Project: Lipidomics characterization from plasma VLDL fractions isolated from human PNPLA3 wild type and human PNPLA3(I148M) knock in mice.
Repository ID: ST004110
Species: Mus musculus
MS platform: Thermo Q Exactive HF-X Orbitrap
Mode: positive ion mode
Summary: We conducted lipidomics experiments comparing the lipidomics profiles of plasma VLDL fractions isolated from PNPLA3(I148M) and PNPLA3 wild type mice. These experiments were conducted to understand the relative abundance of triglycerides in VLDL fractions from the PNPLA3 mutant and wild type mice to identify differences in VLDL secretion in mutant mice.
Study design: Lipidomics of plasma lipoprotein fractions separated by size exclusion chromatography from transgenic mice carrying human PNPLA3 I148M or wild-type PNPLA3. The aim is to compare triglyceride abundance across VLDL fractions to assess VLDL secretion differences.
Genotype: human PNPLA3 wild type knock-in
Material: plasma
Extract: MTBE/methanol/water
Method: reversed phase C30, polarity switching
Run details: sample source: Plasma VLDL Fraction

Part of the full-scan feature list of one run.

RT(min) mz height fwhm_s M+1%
21.38 261.242 1.8e5 19 -
21.38 814.715 1.7e5 15 -
21.38 739.704 1.7e5 14 -
21.41 867.742 3.5e5 6 76
21.41 933.824 2.8e5 5 -
21.43 419.315 1.3e5 6 -
21.44 955.774 1.8e5 4 -
21.46 328.254 4.4e5 86 -
21.46 685.436 3.4e5 20 54
21.46 207.085 3.1e5 22 -
21.46 365.136 3.1e5 86 -
21.46 799.651 2.3e5 6 -
21.46 369.298 1.9e5 18 -
21.46 646.669 1.8e5 13 -
21.46 702.537 1.5e5 6 -
21.46 621.600 1.3e5 8 -
21.47 978.847 2.4e5 14 -
21.47 311.183 1.7e5 7 -
21.47 535.503 1.6e5 10 -
21.47 278.269 1.6e5 5 -
21.47 321.264 1.6e5 5 -
21.47 209.165 1.4e5 5 -
21.49 739.573 3.0e5 21 65
21.49 680.579 2.8e5 17 -
21.49 452.358 2.1e5 20 -
21.49 266.197 2.0e5 5 -
21.49 751.633 1.8e5 16 -
21.49 357.152 1.3e5 5 -
21.50 337.104 4.3e5 81 -
21.50 959.841 2.9e5 8 -
21.50 989.863 2.6e5 84 74
21.50 230.124 2.2e5 73 -
21.50 341.112 2.2e5 14 -
21.50 240.171 1.7e5 11 -
21.50 385.292 1.6e5 9 -
21.50 815.714 1.5e5 5 -
21.50 222.135 1.4e5 12 -
21.52 709.613 3.8e5 85 -
21.52 341.266 3.2e5 85 -
21.52 204.159 1.9e5 84 -
21.52 1042.027 1.8e5 4 -
21.52 280.176 1.8e5 16 -
21.52 584.474 1.7e5 14 -
21.52 425.287 1.6e5 12 -
21.52 205.075 1.5e5 6 -
21.53 689.693 3.6e5 42 -
21.53 329.193 2.2e5 18 -
21.53 331.209 1.6e5 11 -
21.53 757.791 1.5e5 5 -
21.55 705.591 2.1e5 16 -
21.55 257.161 2.0e5 13 -
21.55 378.321 1.7e5 13 -
21.55 420.332 1.6e5 16 -
21.56 213.110 3.9e5 88 -
21.56 761.671 2.5e5 19 -
21.56 221.176 1.9e5 14 -
21.56 311.256 1.8e5 14 -
21.56 522.508 1.7e5 13 -
21.56 268.140 1.7e5 11 -
21.56 457.277 1.7e5 9 -
21.56 283.187 1.7e5 6 -
21.56 224.150 1.6e5 12 -
21.56 249.156 1.6e5 20 -
21.56 1099.094 1.6e5 5 -
21.58 287.147 2.5e5 17 -
21.58 437.193 2.5e5 15 -
21.58 307.249 2.4e5 17 -
21.58 770.691 2.3e5 16 -
21.58 432.280 1.8e5 5 -
21.58 267.157 1.6e5 14 -
21.59 325.162 2.4e5 63 -
21.59 469.393 2.3e5 16 -
21.59 279.181 2.2e5 22 -
21.59 249.171 2.2e5 19 -
21.59 340.332 2.1e5 16 -
21.59 577.568 2.0e5 17 -
21.59 496.385 2.0e5 20 -
21.59 373.183 1.8e5 16 -
21.60 225.706 3.6e5 7 -
21.60 225.950 3.1e5 8 -
21.60 212.176 2.3e5 15 -
21.60 295.213 2.3e5 29 -
21.60 248.124 2.2e5 28 -
21.62 233.079 3.5e5 86 -
21.62 425.366 3.1e5 53 -
21.62 860.768 3.1e5 9 -
21.62 932.779 2.4e5 5 -
21.62 240.108 2.0e5 12 -
21.62 210.098 1.9e5 11 -
21.63 918.846 4.1e5 5 -
21.63 917.830 3.2e5 6 -
21.63 225.957 2.6e5 4 -
21.63 876.315 2.4e5 3 -
21.63 996.803 2.3e5 5 -
21.63 618.638 2.3e5 35 -
21.65 717.724 3.9e5 70 -
21.65 443.334 3.0e5 57 -
21.65 703.689 2.9e5 25 -
21.65 556.442 2.8e5 50 -
21.65 388.254 2.6e5 86 -
21.65 261.066 2.4e5 57 -
21.65 477.478 2.2e5 71 -
21.65 270.142 2.1e5 20 -
21.65 343.224 2.0e5 34 -
21.65 262.050 2.0e5 8 -
21.65 620.598 1.7e5 10 -
21.66 224.906 4.0e5 10 -
21.66 561.572 2.5e5 135 -
21.66 859.762 2.3e5 23 -
21.66 773.787 2.2e5 26 -
21.66 524.419 2.1e5 5 -
21.66 265.126 2.0e5 7 -
21.66 535.503 1.9e5 10 -
21.68 244.166 4.0e5 296 -
21.68 748.525 3.3e5 75 -
21.68 212.692 2.9e5 4 -
21.68 232.154 2.4e5 89 -
21.68 327.008 2.2e5 20 -
21.68 295.249 1.9e5 23 -
21.68 551.504 1.7e5 5 -
21.68 726.691 1.6e5 9 -
21.69 227.100 3.9e5 92 -
21.69 437.194 2.9e5 63 -
21.69 313.162 2.0e5 30 -
21.69 321.264 2.0e5 8 -
21.69 571.461 1.9e5 40 -
21.69 332.149 1.9e5 51 -
21.69 255.145 1.9e5 22 -
21.69 243.156 1.6e5 9 -
21.71 408.332 1.9e5 23 -
21.71 327.178 1.8e5 13 -
21.71 286.238 1.8e5 28 -
21.71 340.332 1.7e5 40 -
21.72 791.689 2.5e5 24 -
21.72 311.256 2.0e5 21 -
21.72 227.187 1.9e5 27 -
21.72 923.746 1.9e5 4 -
21.72 278.269 1.8e5 13 -
21.72 1071.940 1.8e5 18 -
21.74 714.620 3.5e5 4 -
21.74 895.807 2.6e5 4 -
21.74 452.358 1.8e5 33 -
21.74 211.097 1.7e5 20 -
21.74 222.135 1.6e5 11 -
21.74 729.760 1.5e5 5 -
21.77 344.176 3.4e5 86 -
21.78 269.161 2.3e5 29 -
21.78 453.325 1.9e5 11 -
21.78 262.050 1.5e5 12 -
21.78 425.287 1.4e5 13 -
21.80 272.155 3.1e5 87 -
21.80 875.755 1.9e5 6 -
21.80 221.101 1.7e5 11 -
21.80 341.157 1.7e5 22 -
21.80 518.260 1.6e5 15 -
21.80 224.150 1.4e5 7 -
21.81 483.272 1.9e5 59 -
21.81 690.695 1.8e5 5 -
21.81 739.704 1.5e5 13 -
21.81 229.105 1.5e5 7 -
21.81 217.120 1.4e5 6 -
21.83 343.246 1.6e5 25 -
21.84 494.477 1.4e5 8 -
21.86 675.659 3.8e5 57 -
21.86 311.145 1.6e5 8 -
21.86 702.536 1.5e5 7 -
21.86 254.161 1.5e5 6 -
21.87 381.340 1.6e5 11 -
21.87 258.156 1.6e5 4 -
21.87 372.280 1.6e5 7 -
21.87 469.393 1.5e5 6 -
21.87 407.335 1.4e5 4 -
21.88 329.005 1.9e5 12 -
21.88 444.324 1.8e5 21 -
21.88 294.939 1.6e5 11 -
21.90 311.183 1.8e5 21 -
21.90 584.474 1.4e5 8 -
21.91 944.864 2.9e5 6 77
21.91 356.285 1.9e5 20 -
21.91 419.315 1.6e5 33 -
21.91 453.398 1.6e5 20 -
21.91 327.178 1.6e5 14 -
21.91 325.260 1.3e5 7 -
21.93 744.675 1.8e5 21 -
21.93 214.180 1.5e5 9 -
21.94 406.329 4.2e5 87 -
21.94 685.436 3.3e5 61 -
21.94 680.579 3.0e5 62 -
21.94 787.689 2.1e5 21 -
21.94 406.293 1.8e5 37 -
21.94 212.159 1.7e5 13 -
21.94 240.108 1.6e5 9 -
21.94 475.394 1.6e5 6 -
21.94 212.139 1.6e5 7 -
21.96 838.787 4.5e5 8 57
21.96 740.703 1.8e5 32 -
21.97 645.666 4.0e5 77 -
21.97 952.834 2.5e5 5 -
21.97 757.792 1.8e5 14 -
21.97 261.196 1.8e5 14 -
